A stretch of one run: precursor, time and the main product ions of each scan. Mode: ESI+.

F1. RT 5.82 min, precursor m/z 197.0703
HIGH (over 50%) | 197.0693
MID (15 to 50%) | 154.0296, 169.0860
LOW (up to 15%) | 98.0333, 124.0753, 157.9961, 175.9179, 136.0470, 149.9151, 190.8433, 140.9481, 173.9217, 155.0162, 163.0129

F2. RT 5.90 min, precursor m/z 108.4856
HIGH (over 50%) | 96.9829
MID (15 to 50%) | 97.9865, 87.9775, 105.9849, 95.9816, 105.9988

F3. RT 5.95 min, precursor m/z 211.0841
HIGH (over 50%) | 211.0827
MID (15 to 50%) | 86.0698
LOW (up to 15%) | 154.0305, 98.0311, 86.0355, 183.1015, 87.0674, 114.0388, 115.0231, 193.8914, 196.8826, 194.9503, 194.0647

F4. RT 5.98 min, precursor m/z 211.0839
HIGH (over 50%) | 211.0837
MID (15 to 50%) | 183.0977, 86.0704
LOW (up to 15%) | 114.0590, 154.0293, 194.0101, 150.9711, 98.0313, 155.1236, 167.1135, 127.0496, 139.0942, 155.0345, 87.0751

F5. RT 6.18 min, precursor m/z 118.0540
HIGH (over 50%) | 118.0560
LOW (up to 15%) | 76.9167, 94.9169, 75.9275, 92.9210, 112.9267

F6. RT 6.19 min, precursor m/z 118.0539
HIGH (over 50%) | 118.0540
MID (15 to 50%) | 76.9119
LOW (up to 15%) | 94.9186

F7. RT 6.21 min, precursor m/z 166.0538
HIGH (over 50%) | 166.0536, 124.0540
MID (15 to 50%) | 125.0379, 125.9267, 126.0365, 147.0548
LOW (up to 15%) | 151.9123, 149.0509, 84.9359, 124.0377, 83.0238, 149.0300, 139.0776, 148.0430

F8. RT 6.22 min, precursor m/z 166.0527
HIGH (over 50%) | 124.0522, 166.0544
MID (15 to 50%) | 120.0492
LOW (up to 15%) | 125.0503, 84.9360, 142.9207, 147.0765, 148.0445, 123.0293, 83.0369, 121.0444, 140.0565, 95.0433

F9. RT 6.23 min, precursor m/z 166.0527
HIGH (over 50%) | 124.0545
MID (15 to 50%) | 125.0375, 124.0813
LOW (up to 15%) | 103.9468, 139.0823, 84.9273, 125.0540, 149.0332, 138.0423, 93.0144, 97.0230, 102.9358

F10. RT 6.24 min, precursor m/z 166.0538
HIGH (over 50%) | 166.0552, 124.0536
LOW (up to 15%) | 107.0307, 117.9001, 133.9409, 83.0423, 150.0108, 84.9330, 146.0316, 84.0243, 152.9171, 103.0246, 82.0437, 124.1173

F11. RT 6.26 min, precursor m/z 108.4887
HIGH (over 50%) | 96.9832, 105.9831
MID (15 to 50%) | 106.0048, 97.0133, 78.9776, 106.9809, 86.9794, 97.9860
LOW (up to 15%) | 97.9689

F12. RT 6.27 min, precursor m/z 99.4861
HIGH (over 50%) | 96.9839
MID (15 to 50%) | 87.9994, 87.9824

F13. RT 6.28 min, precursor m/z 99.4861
HIGH (over 50%) | 96.9849
MID (15 to 50%) | 97.9817, 87.9813, 97.0038, 74.9181

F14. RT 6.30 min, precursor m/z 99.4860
HIGH (over 50%) | 96.9845, 87.9799
MID (15 to 50%) | 97.9814, 88.0031, 95.9844
LOW (up to 15%) | 92.9231, 95.0954

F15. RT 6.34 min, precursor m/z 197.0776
HIGH (over 50%) | 197.0794
MID (15 to 50%) | 154.0370
LOW (up to 15%) | 124.0833, 169.0887, 137.0804, 153.0898, 186.0330, 126.9401, 136.8969, 136.0746, 133.9684, 190.8695, 125.0512

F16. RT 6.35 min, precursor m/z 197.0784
HIGH (over 50%) | 197.0821
MID (15 to 50%) | 154.0355
LOW (up to 15%) | 124.0810, 184.0135, 125.0827, 101.0455, 155.0336, 150.0608, 180.0548, 141.0998, 169.0803, 118.9038, 143.9202, 173.9018

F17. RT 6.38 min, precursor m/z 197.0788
HIGH (over 50%) | 197.0784
MID (15 to 50%) | 98.0347
LOW (up to 15%) | 161.0540, 169.0846, 155.0372, 117.9071, 124.0799, 110.0150, 154.0246, 126.0619, 154.9248, 167.9298, 191.9164

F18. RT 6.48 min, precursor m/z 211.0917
HIGH (over 50%) | 211.0928
MID (15 to 50%) | 86.0779
LOW (up to 15%) | 154.0406, 168.0365, 183.1090, 114.0524, 150.9632, 150.0299, 98.0346, 154.9907, 115.0642, 138.0885, 155.1096

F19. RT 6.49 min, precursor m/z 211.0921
HIGH (over 50%) | 211.0939
MID (15 to 50%) | 86.0754, 98.0356
LOW (up to 15%) | 168.0299, 154.0365, 183.1017, 155.1099, 187.9182, 165.0398, 185.1227, 139.0982, 168.9018, 184.0877, 153.0210

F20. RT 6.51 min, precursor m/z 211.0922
HIGH (over 50%) | 211.0920
LOW (up to 15%) | 86.0761, 154.0362, 167.1142, 177.0555, 183.1062, 155.1216, 84.0640, 127.0555, 112.9984, 115.0671, 141.9348, 87.0774, 194.0722

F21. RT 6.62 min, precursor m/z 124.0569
HIGH (over 50%) | 124.0571
LOW (up to 15%) | 106.0473, 116.9471, 83.0381, 84.0359, 113.9367

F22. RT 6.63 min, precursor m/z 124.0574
HIGH (over 50%) | 124.0574
LOW (up to 15%) | 84.0321, 102.9359, 97.0230, 83.0421, 106.0402, 121.0299, 116.9433

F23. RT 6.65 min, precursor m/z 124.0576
HIGH (over 50%) | 124.0571
LOW (up to 15%) | 83.0411, 95.0380, 106.0444

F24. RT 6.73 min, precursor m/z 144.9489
HIGH (over 50%) | 121.9378
LOW (up to 15%) | 131.9301, 123.9347, 94.9248, 117.8488

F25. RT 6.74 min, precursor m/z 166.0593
HIGH (over 50%) | 166.0587, 124.0575
MID (15 to 50%) | 125.0600
LOW (up to 15%) | 148.0528, 83.0441, 151.0544, 152.9303, 82.0062, 102.9242, 123.0593, 125.9598, 107.0352

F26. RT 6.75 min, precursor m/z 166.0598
HIGH (over 50%) | 124.0588
MID (15 to 50%) | 166.0572
LOW (up to 15%) | 125.0461, 149.0480, 123.9418, 139.0921, 138.0705, 115.9367, 150.0401, 124.0092, 158.9577, 131.0056, 148.0528

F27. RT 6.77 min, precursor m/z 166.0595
HIGH (over 50%) | 166.0601, 124.0592
LOW (up to 15%) | 125.0448, 120.0513, 109.0721, 123.0659, 125.0617, 107.0389, 142.9371, 124.0320, 109.0533, 139.0829, 147.0384, 84.0237

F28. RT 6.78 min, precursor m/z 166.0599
HIGH (over 50%) | 166.0612, 124.0583
LOW (up to 15%) | 123.0627, 138.9563, 84.9363, 120.0489, 149.0393, 121.0531, 82.0465, 143.9419, 93.0358, 107.0250

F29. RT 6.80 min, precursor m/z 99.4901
HIGH (over 50%) | 96.9878
MID (15 to 50%) | 87.9833, 97.9889
LOW (up to 15%) | 83.9812

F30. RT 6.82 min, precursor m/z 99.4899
HIGH (over 50%) | 96.9871
MID (15 to 50%) | 87.9848
LOW (up to 15%) | 83.9801, 88.9826, 97.9747

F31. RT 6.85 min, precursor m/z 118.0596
HIGH (over 50%) | 118.0598
LOW (up to 15%) | 112.9288, 94.9214, 76.9144, 92.9292

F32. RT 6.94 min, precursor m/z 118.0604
HIGH (over 50%) | 118.0600
MID (15 to 50%) | 94.9211
LOW (up to 15%) | 76.9131, 96.9884, 77.9202, 77.9028

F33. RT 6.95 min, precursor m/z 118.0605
HIGH (over 50%) | 118.0603
LOW (up to 15%) | 94.9241, 76.9162, 93.9398, 104.9159

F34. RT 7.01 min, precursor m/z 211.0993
HIGH (over 50%) | 211.0997
MID (15 to 50%) | 86.0787
LOW (up to 15%) | 154.0428, 172.0546, 168.0336, 127.0588, 126.0339, 129.0651, 155.1246, 86.0442, 98.0360, 126.0171, 152.0887, 183.1058

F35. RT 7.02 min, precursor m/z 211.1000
HIGH (over 50%) | 211.0986
MID (15 to 50%) | 86.0794
LOW (up to 15%) | 168.0425, 183.1118, 119.0376, 168.1137, 189.9128, 195.0524, 138.0971, 152.0633, 193.0094, 80.0183, 114.0666, 133.0471

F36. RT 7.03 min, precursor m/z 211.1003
HIGH (over 50%) | 211.0992
MID (15 to 50%) | 86.0785
LOW (up to 15%) | 98.0401, 87.0802, 154.0439, 114.0676, 140.1145, 171.0827, 170.0493, 135.9385, 182.0112, 183.1113, 166.0867, 114.0318

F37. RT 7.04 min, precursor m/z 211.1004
HIGH (over 50%) | 211.0995
MID (15 to 50%) | 86.0783
LOW (up to 15%) | 138.1004, 114.0657, 169.9845, 124.0511, 137.1054, 189.9209, 166.0858, 155.1206, 170.1531, 195.0780, 156.0596, 98.0406

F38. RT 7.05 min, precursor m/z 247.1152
HIGH (over 50%) | 124.0599
MID (15 to 50%) | 135.9442
LOW (up to 15%) | 137.9543, 125.0622, 199.9592, 206.0559, 84.0282, 205.1027, 240.8863, 245.1002, 212.0972, 207.0621, 182.9239, 116.9521

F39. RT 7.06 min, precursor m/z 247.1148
HIGH (over 50%) | 124.0606
MID (15 to 50%) | 148.0559
LOW (up to 15%) | 230.0876, 221.0952, 178.1213, 207.1238, 155.9442, 121.0568, 205.0584, 163.9420, 188.0422, 204.9320, 109.0522, 206.1070

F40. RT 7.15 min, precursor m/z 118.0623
HIGH (over 50%) | 118.0630
MID (15 to 50%) | 76.9167
LOW (up to 15%) | 94.9225, 96.9892, 103.9990, 115.9355

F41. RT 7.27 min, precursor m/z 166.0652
HIGH (over 50%) | 166.0648, 124.0607
LOW (up to 15%) | 125.0581, 121.9551, 108.0444, 107.0233, 164.0572, 84.0201, 115.9387, 81.0420, 126.0484

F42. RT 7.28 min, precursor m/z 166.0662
HIGH (over 50%) | 166.0663, 124.0615
LOW (up to 15%) | 125.0690, 143.9513, 148.0563, 97.0517, 84.0191, 137.0771, 107.0353, 152.9266, 122.0800

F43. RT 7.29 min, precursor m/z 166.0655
HIGH (over 50%) | 124.0614, 166.0662
LOW (up to 15%) | 125.0580, 148.0639, 123.0555, 84.0293, 137.9436, 124.0302, 147.0502, 121.0587, 139.0953

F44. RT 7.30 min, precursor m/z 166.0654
HIGH (over 50%) | 166.0658, 124.0633
LOW (up to 15%) | 107.0433, 125.0457, 149.0523, 125.0664, 119.0006, 125.0857, 148.0571

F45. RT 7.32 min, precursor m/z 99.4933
HIGH (over 50%) | 96.9903
MID (15 to 50%) | 87.9877
LOW (up to 15%) | 97.9870

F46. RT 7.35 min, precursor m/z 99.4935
HIGH (over 50%) | 96.9911
LOW (up to 15%) | 74.9225, 97.0309, 87.9883, 97.9896, 92.9300

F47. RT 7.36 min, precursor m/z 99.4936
HIGH (over 50%) | 96.9922
LOW (up to 15%) | 97.9881, 92.9318, 74.9215

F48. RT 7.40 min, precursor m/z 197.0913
HIGH (over 50%) | 197.0934
MID (15 to 50%) | 169.1008
LOW (up to 15%) | 155.0515, 180.0216, 124.0930, 154.0444, 136.0311, 119.9276, 181.0627, 195.0817, 152.9251, 149.9369, 84.0664, 172.9427

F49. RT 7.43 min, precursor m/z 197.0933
HIGH (over 50%) | 197.0924
LOW (up to 15%) | 154.0480, 164.0376, 168.9594, 99.0427, 169.1051, 124.0885, 80.9324, 126.0611, 112.0284, 136.0507, 174.9680, 178.0775, 183.0585

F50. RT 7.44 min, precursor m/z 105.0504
HIGH (over 50%) | 105.0501
LOW (up to 15%) | 79.0397, 103.0375, 97.9893

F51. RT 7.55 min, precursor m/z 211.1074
HIGH (over 50%) | 211.1070
MID (15 to 50%) | 86.0809
LOW (up to 15%) | 138.1108, 167.0899, 122.0398, 98.0492, 127.0618, 183.1014, 112.9963, 166.0930, 185.0396, 195.0549, 183.1209, 166.9562

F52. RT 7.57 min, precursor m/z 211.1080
HIGH (over 50%) | 211.1080
MID (15 to 50%) | 183.1206
LOW (up to 15%) | 86.0810, 168.0453, 150.0401, 166.0744, 127.0656, 109.0196, 141.0775, 86.0488, 140.1046, 155.0479, 123.0736, 184.1121

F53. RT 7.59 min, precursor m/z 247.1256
HIGH (over 50%) | 124.0649
LOW (up to 15%) | 221.0941, 189.0768, 148.0689, 144.0652, 194.1071, 83.0446, 164.0559, 124.9892, 163.9357, 204.0923, 123.9579, 206.1332, 212.2707

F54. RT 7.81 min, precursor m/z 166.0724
HIGH (over 50%) | 166.0693, 124.0667
LOW (up to 15%) | 125.0543, 148.0603, 84.0299, 124.0923, 84.0139, 139.1008, 125.0757, 95.0653, 123.0767, 107.0462, 139.0670, 120.0632

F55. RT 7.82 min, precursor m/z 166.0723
HIGH (over 50%) | 124.0675, 166.0714
LOW (up to 15%) | 125.0659, 148.0630, 126.0549, 83.0476, 103.0408, 107.0458, 82.9329, 120.0591, 123.0737, 125.0111, 138.0604, 149.0333

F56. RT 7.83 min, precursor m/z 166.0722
HIGH (over 50%) | 166.0732, 124.0670
LOW (up to 15%) | 84.0287, 125.0733, 148.0649, 123.0675, 125.0455, 139.0558, 136.9495

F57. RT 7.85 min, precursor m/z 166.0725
HIGH (over 50%) | 166.0724, 124.0682
LOW (up to 15%) | 148.0627, 84.0341, 148.0453, 125.0905, 107.0450, 123.0748, 124.0423, 125.0724, 110.0473, 125.0527, 139.1059, 147.0687

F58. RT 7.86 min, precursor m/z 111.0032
HIGH (over 50%) | 96.9938, 105.9987
MID (15 to 50%) | 87.9918, 106.9966
LOW (up to 15%) | 97.9925, 107.9957, 109.0048, 105.9784, 109.0188, 99.9954

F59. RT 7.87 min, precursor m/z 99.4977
HIGH (over 50%) | 96.9939
LOW (up to 15%) | 87.9903, 88.9921, 92.9297

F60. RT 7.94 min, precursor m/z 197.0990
HIGH (over 50%) | 197.1015
LOW (up to 15%) | 124.0918, 82.0606, 110.0647, 120.0387, 140.9255, 122.0386

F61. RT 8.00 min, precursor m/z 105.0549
HIGH (over 50%) | 105.0535
MID (15 to 50%) | 103.0394
LOW (up to 15%) | 79.0443, 95.0341, 97.9904

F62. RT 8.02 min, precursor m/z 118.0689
HIGH (over 50%) | 118.0697
LOW (up to 15%) | 96.9949, 91.9506

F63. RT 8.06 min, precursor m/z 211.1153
HIGH (over 50%) | 211.1152
LOW (up to 15%) | 114.0721, 127.0730, 155.1302, 124.0721, 183.1253, 164.0915, 169.9423, 82.0570

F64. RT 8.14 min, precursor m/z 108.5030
HIGH (over 50%) | 88.4966, 99.4999, 106.0001

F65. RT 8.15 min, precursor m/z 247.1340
HIGH (over 50%) | 124.0686
MID (15 to 50%) | 181.9559
LOW (up to 15%) | 189.0824, 107.9538, 206.1197, 107.0474, 191.0610, 149.0687, 145.9469, 83.0505, 165.0959, 106.9323, 204.9604, 135.9544

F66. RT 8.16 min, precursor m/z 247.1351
HIGH (over 50%) | 124.0704
MID (15 to 50%) | 124.0455, 165.0913
LOW (up to 15%) | 206.1192, 228.2030, 153.1026, 190.0732, 80.9352, 205.1176, 207.1042, 148.0562, 228.1196, 125.0734, 128.9464

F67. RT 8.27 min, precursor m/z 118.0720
HIGH (over 50%) | 118.0707
LOW (up to 15%) | 75.9157, 112.9373

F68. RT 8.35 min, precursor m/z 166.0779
HIGH (over 50%) | 166.0792, 124.0723
MID (15 to 50%) | 125.0698
LOW (up to 15%) | 148.0711, 107.0438, 83.0480, 131.9796, 108.0339, 107.9542, 125.9353

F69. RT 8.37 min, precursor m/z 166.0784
HIGH (over 50%) | 166.0783, 124.0722
MID (15 to 50%) | 148.0701
LOW (up to 15%) | 125.0730, 84.0384, 83.0511, 107.0478, 123.0798, 123.9962, 126.0636, 121.0636

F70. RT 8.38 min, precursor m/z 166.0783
HIGH (over 50%) | 166.0792, 124.0708
LOW (up to 15%) | 125.0668, 83.0467, 107.0479, 149.0590, 139.1135, 148.0665, 139.0828, 108.0526, 163.0725, 85.0238, 149.0236, 125.0406

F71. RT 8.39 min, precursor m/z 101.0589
HIGH (over 50%) | 101.0598
MID (15 to 50%) | 97.9960
LOW (up to 15%) | 87.9898, 98.9993

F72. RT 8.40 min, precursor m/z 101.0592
HIGH (over 50%) | 101.0598
MID (15 to 50%) | 97.9959

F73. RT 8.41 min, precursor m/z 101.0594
HIGH (over 50%) | 101.0596
MID (15 to 50%) | 97.9923

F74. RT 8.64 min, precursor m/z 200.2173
HIGH (over 50%) | 200.2181
LOW (up to 15%) | 184.0652, 101.0598, 156.9678, 169.0601, 113.0443, 137.9447, 156.0800, 133.0551, 147.0728, 161.9590

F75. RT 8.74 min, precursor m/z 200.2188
HIGH (over 50%) | 200.2187
LOW (up to 15%) | 133.9615, 115.1271, 86.0872, 82.9374, 197.9623, 182.1376

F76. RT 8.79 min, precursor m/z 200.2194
HIGH (over 50%) | 200.2207
MID (15 to 50%) | 142.0658, 131.9652
LOW (up to 15%) | 157.0828, 100.0723, 130.0555, 80.9432, 184.1126, 160.0711, 111.0657, 133.9575

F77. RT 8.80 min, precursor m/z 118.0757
HIGH (over 50%) | 118.0760
MID (15 to 50%) | 76.9260
LOW (up to 15%) | 75.0483, 104.9285, 94.9298

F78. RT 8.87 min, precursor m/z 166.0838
HIGH (over 50%) | 166.0852, 124.0774
MID (15 to 50%) | 125.0682
LOW (up to 15%) | 148.0750, 107.0504, 83.0536, 84.0383, 80.9393, 137.0527, 84.0537, 120.0715, 107.0228, 123.0791, 138.9990

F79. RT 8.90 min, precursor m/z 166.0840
HIGH (over 50%) | 124.0770, 166.0831
LOW (up to 15%) | 107.0515, 125.0768, 148.0742, 119.0269, 83.0653, 83.0567, 110.0581, 150.0511

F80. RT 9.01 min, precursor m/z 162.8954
HIGH (over 50%) | 151.9700, 123.0767, 120.9582
MID (15 to 50%) | 121.0819, 96.0374, 148.0737, 107.0475, 124.0634, 162.8922

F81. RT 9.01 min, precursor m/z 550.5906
HIGH (over 50%) | 550.5879
LOW (up to 15%) | 298.3257, 299.3237, 342.7561, 296.3099, 158.9511, 216.9097, 548.3761, 243.9211, 99.1103, 128.1477, 298.2621

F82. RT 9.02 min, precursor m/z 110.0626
HIGH (over 50%) | 110.0640
MID (15 to 50%) | 97.0013, 106.0052
LOW (up to 15%) | 87.9963, 98.0016, 83.9888, 92.0429

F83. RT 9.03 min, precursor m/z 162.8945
HIGH (over 50%) | 124.0775, 133.9644, 124.0987, 122.0825, 137.0954, 120.0442, 150.9449
MID (15 to 50%) | 104.0396, 134.0856, 149.0829

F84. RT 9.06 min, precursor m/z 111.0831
HIGH (over 50%) | 111.0825, 97.0011, 106.0070
MID (15 to 50%) | 97.9996
LOW (up to 15%) | 109.0104, 98.9993, 99.0579, 109.0465, 105.9507, 108.1359

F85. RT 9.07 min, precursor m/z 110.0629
HIGH (over 50%) | 110.0631
MID (15 to 50%) | 106.0074
LOW (up to 15%) | 88.9951, 87.9957, 97.0017, 108.0010, 87.9785, 78.9921, 79.0046

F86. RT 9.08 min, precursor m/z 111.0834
HIGH (over 50%) | 111.0835, 97.0031
MID (15 to 50%) | 106.0068, 87.9993, 107.0039
LOW (up to 15%) | 88.9997, 98.0005, 98.8857

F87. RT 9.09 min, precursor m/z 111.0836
HIGH (over 50%) | 111.0837, 97.0030
MID (15 to 50%) | 106.0084, 87.9955
LOW (up to 15%) | 98.0028, 78.9922, 99.0003, 107.0072

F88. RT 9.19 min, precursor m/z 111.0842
HIGH (over 50%) | 111.0833
MID (15 to 50%) | 97.0037, 106.0084
LOW (up to 15%) | 97.0795, 97.9990, 88.0000, 89.9181

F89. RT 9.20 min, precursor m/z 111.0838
HIGH (over 50%) | 111.0845, 106.0081, 97.0038
MID (15 to 50%) | 87.9991
LOW (up to 15%) | 93.0442, 109.0096, 97.9999, 107.0070

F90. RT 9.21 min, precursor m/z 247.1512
HIGH (over 50%) | 124.0790
LOW (up to 15%) | 148.0751, 165.1061, 80.9420, 162.2105, 144.0735, 107.9708, 173.1600, 190.1205, 163.9559, 211.0687, 206.1269, 125.0827

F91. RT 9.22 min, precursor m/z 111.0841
HIGH (over 50%) | 111.0828
MID (15 to 50%) | 106.0080, 97.0034, 87.9997, 88.9955
LOW (up to 15%) | 109.0125, 100.0095, 84.0359

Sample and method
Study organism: Escherichia coli
Mass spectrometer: maXis 4G
Material: culture supernatant
Extract: solid-phase extraction, methanol eluate
Medium: tryptic soy broth
Title: AMG Bloom Attack
